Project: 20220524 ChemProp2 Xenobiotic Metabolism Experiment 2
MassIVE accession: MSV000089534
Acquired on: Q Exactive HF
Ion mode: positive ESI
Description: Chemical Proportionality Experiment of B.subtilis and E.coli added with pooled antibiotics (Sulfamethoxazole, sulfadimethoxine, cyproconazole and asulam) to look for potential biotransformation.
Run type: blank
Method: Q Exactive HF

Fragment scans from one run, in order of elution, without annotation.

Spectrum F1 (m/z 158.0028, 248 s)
72.0813 3
78.9975 8
95.0494 2
97.0079 36
106.9922 23
113.0596 4
125.0025 100
148.0184 3

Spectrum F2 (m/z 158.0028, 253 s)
72.0814 4
78.9975 9
95.0493 2
97.0079 36
106.9921 21
112.0757 2
113.0598 4
125.0025 100
148.0185 5

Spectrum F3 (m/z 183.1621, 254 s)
57.0706 8
72.9377 7
74.0969 100
90.9482 6
96.9380 4
98.9846 5
105.0338 4
113.9638 29
131.9743 20
132.9588 8
155.9746 17
159.9449 3
159.9690 8
177.9566 6

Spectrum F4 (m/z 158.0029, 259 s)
57.0705 9
72.0815 4
78.9976 9
95.0496 2
97.0079 37
102.0917 24
106.9922 23
112.0758 2
113.0600 3
125.0025 100
148.0183 4

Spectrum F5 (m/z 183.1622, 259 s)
56.9430 5
57.0707 10
69.9788 4
72.9376 8
74.0970 100
80.0812 3
90.9478 4
102.9479 6
105.0342 4
113.9641 42
114.9481 5
131.9743 26
132.9590 9
155.9744 18
159.9450 4
159.9689 6
177.9566 12

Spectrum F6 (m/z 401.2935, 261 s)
69.2954 3
74.0970 100
78.2358 4
78.5913 4
183.1621 13
187.6140 4
219.6977 28
352.5921 4

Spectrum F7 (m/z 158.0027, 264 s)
57.0704 3
72.0813 3
78.9975 8
95.0494 2
97.0079 38
102.0915 8
106.9922 23
113.0596 3
125.0025 100
148.0183 5

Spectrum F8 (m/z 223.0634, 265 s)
50.9479 9
57.0499 9
57.0705 16
91.0576 20
165.0547 10
207.0323 12
218.9239 100
223.0631 45

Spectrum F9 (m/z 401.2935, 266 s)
74.0969 100
129.1143 4
183.1622 11
213.1052 4

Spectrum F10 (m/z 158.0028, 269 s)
57.0706 2
72.0813 4
78.9975 9
95.0495 3
97.0079 36
102.0917 3
106.9922 23
113.0598 3
125.0026 100
148.0184 5

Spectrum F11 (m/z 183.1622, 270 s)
57.0706 11
72.9376 8
74.0969 100
90.9480 7
95.0856 4
98.9842 5
99.0439 4
102.9489 7
105.0336 5
113.9636 38
131.9742 27
132.9588 11
155.9745 19
159.9690 10
165.0896 4
177.9563 10

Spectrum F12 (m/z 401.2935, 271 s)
54.0668 4
74.0970 100
147.1854 6
183.1623 11
195.8948 4
289.1974 4
303.3437 4
307.0138 4
316.0807 4
358.1181 5

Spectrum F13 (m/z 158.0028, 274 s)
72.0813 4
78.9975 8
95.0494 3
97.0079 34
102.0918 3
106.9922 23
113.0600 4
125.0025 100
148.0182 5

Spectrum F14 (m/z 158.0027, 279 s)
72.0814 4
78.9975 8
95.0493 3
97.0079 37
102.0914 3
106.9922 22
112.0755 3
113.0600 4
125.0025 100
148.0184 3

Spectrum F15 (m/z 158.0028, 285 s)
72.0813 4
78.9975 9
95.0496 2
97.0080 38
102.0917 2
106.9922 22
112.0760 3
113.0600 4
125.0026 100
148.0184 4

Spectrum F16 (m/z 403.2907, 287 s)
57.0707 5
67.0468 4
74.0970 100
90.0805 5
183.1625 11
219.0809 13
219.1079 31

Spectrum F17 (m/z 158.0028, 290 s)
72.0814 5
78.9975 8
95.0494 3
97.0079 35
102.0917 2
106.9921 20
112.0759 2
113.0600 5
125.0025 100
148.0183 5

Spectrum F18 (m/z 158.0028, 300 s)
53.0393 2
72.0813 5
78.9974 9
95.0496 3
97.0079 37
102.0917 3
106.9922 21
112.0758 2
113.0597 5
125.0025 100
134.9726 3
148.0187 5

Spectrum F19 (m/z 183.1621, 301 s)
56.9429 7
57.0705 10
72.9376 13
74.0969 100
85.0652 4
90.9484 6
102.9484 5
108.9590 4
113.9638 59
118.9591 4
131.9743 35
132.9585 9
141.9581 6
154.9904 5
155.9746 22
159.9689 18
177.9565 9

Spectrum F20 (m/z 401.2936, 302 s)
71.8885 5
74.0969 100
183.1624 12
224.8479 13

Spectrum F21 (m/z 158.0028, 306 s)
72.0812 5
78.9975 9
95.0495 3
97.0079 34
102.0917 3
106.9922 23
112.0760 3
113.0599 4
120.0234 2
125.0025 100
134.9725 2
148.0184 5

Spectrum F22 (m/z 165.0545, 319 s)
79.0547 3
81.0703 2
83.0608 1
95.0495 1
95.0858 2
107.0133 1
107.0490 2
107.0605 2
109.0651 1
109.1009 2
122.0362 7
124.0875 1
135.0443 2
135.0551 1
141.9695 2
148.0867 2
150.0311 16
165.0545 100

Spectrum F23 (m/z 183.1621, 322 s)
56.9427 12
57.0706 7
72.9375 32
74.0969 100
90.9480 13
91.0622 5
98.9841 11
102.9480 7
105.0338 32
113.9638 98
114.9484 7
131.9743 69
132.9586 12
141.9584 13
155.9739 27
159.9685 27
174.1595 6
177.9553 7

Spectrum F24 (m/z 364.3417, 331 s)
57.0706 12
74.0969 100
102.1082 5
129.8482 6
155.1458 5
161.9306 6
205.8802 6
224.8353 8
224.8585 14
295.3493 6
310.8737 6

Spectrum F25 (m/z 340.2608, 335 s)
57.0705 13
74.0969 100
98.9844 44
155.0461 4

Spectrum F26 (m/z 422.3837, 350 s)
53.0216 3
57.0706 8
74.0970 100
153.1449 4
163.1745 4
218.9195 20
218.9461 13
303.3315 7

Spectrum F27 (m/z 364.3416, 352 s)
57.0705 11
74.0969 100
220.6447 12
282.5256 2

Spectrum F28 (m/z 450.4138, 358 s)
57.0704 10
66.5592 2
74.0970 100
99.0324 3
221.3022 12

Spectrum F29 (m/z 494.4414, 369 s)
74.0970 100
85.1106 6
130.8994 6
303.3181 8

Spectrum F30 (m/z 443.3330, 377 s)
58.9143 5
157.0494 4
175.2084 5
236.1297 5
303.3397 5
380.2947 5
443.3341 100
